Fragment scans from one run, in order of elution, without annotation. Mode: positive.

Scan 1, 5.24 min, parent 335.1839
335.1833[100] | 333.2042[13] | 131.0855[5] | 123.0834[4] | 209.1371[3] | 255.2110[3] | 171.1128[3] | 143.0860[3] | 119.0876[3] | 189.1657[2]

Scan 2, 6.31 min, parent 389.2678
389.2676[100] | 371.2541[10] | 331.1875[3]

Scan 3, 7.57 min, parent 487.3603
487.3605[100] | 375.1724[16] | 319.1111[14] | 263.0479[7] | 376.1738[5] | 320.1151[4] | 431.2350[3] | 80.9495[2] | 209.0782[2] | 195.1019[2] | 197.0829[1] | 123.0414[1] | 264.0531[1] | 211.1365[1] | 432.2337[1]

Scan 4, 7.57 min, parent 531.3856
531.3863[100] | 123.0421[7] | 128.9496[3] | 153.0552[2] | 209.0831[2] | 179.0681[2]

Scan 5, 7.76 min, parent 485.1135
485.1127[100] | 483.2628[6] | 238.1144[5] | 297.1007[5] | 123.0427[5] | 109.1012[5] | 271.1175[5] | 175.0392[4] | 137.0592[4] | 130.0719[4]

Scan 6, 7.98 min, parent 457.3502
457.3521[100] | 123.0422[11] | 197.0778[9] | 137.0583[6] | 179.0699[6] | 123.0819[5] | 253.1509[4] | 124.0490[4] | 196.8674[4]

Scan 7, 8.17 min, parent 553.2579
553.2564[100] | 419.1864[16] | 123.0415[7] | 237.1165[6] | 137.0593[5] | 323.1463[5] | 551.6307[4] | 258.8205[4] | 200.8612[4] | 550.6362[4] | 551.3051[4] | 165.0534[4] | 163.0735[4] | 193.1242[3] | 140.9044[3] | 269.1270[3] | 311.1586[3] | 352.1827[3]

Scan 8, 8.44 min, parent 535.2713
535.2708[100] | 507.2784[12] | 355.0704[6] | 435.2569[5] | 447.2177[5] | 508.2778[5] | 266.9991[4] | 506.2377[3] | 285.0096[3] | 225.0448[3] | 223.0671[3] | 448.2214[2] | 434.2476[2] | 436.2598[2] | 299.0667[2] | 463.2849[2] | 281.0502[1] | 123.0431[1]

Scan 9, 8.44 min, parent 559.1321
559.1313[100] | 123.0429[6] | 197.0798[5] | 557.2452[5] | 181.0874[4] | 295.1493[3] | 223.0670[3] | 223.0939[3] | 221.1156[2] | 196.8717[2] | 163.1095[2] | 195.1006[2] | 249.1087[2] | 279.1230[2] | 179.1086[2] | 158.9658[2] | 101.0597[2] | 291.2058[2]

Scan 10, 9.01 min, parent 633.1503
633.1506[100] | 357.0680[3] | 355.0707[3] | 223.0664[2] | 373.0967[1] | 311.1502[1] | 356.0823[1] | 300.0595[1] | 631.3524[1] | 195.1017[1] | 283.0555[1] | 631.4465[1] | 224.0679[1] | 631.3022[1] | 358.0659[1] | 123.0445[1] | 225.0598[1] | 341.0242[1]

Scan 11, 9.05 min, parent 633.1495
633.1476[100] | 123.0432[12] | 80.9489[10] | 309.1342[9] | 153.0523[8] | 630.4716[7] | 631.4973[7] | 209.0749[7] | 177.0913[7] | 181.0831[6] | 137.0578[6] | 123.0829[6] | 225.0740[6] | 193.0850[6] | 365.1988[5] | 264.9255[5] | 297.1371[5] | 237.1095[5]

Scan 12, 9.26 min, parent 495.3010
495.2989[100] | 123.0426[21] | 181.0854[12] | 193.0833[11] | 179.0702[11] | 209.0799[9] | 293.1361[9] | 165.0557[9] | 237.1131[8] | 251.1277[8] | 265.1083[8] | 137.0566[7] | 223.0979[7] | 307.1474[7] | 235.1387[7] | 435.2132[7] | 177.0896[7] | 295.1461[6]

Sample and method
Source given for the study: fish gut microbiome
MS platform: maXis
Study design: Gut microbiome cultures from fish were grown with seaweed and sampled at different times. The design compares early and late time points within experiments E3, E5 and E6, with extraction and resuspension blanks and a standard mix.
This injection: material: gut microbiome culture with seaweed; method: maXis LC-MS/MS
Dataset: Seaweed Digestion Cultures
Accession: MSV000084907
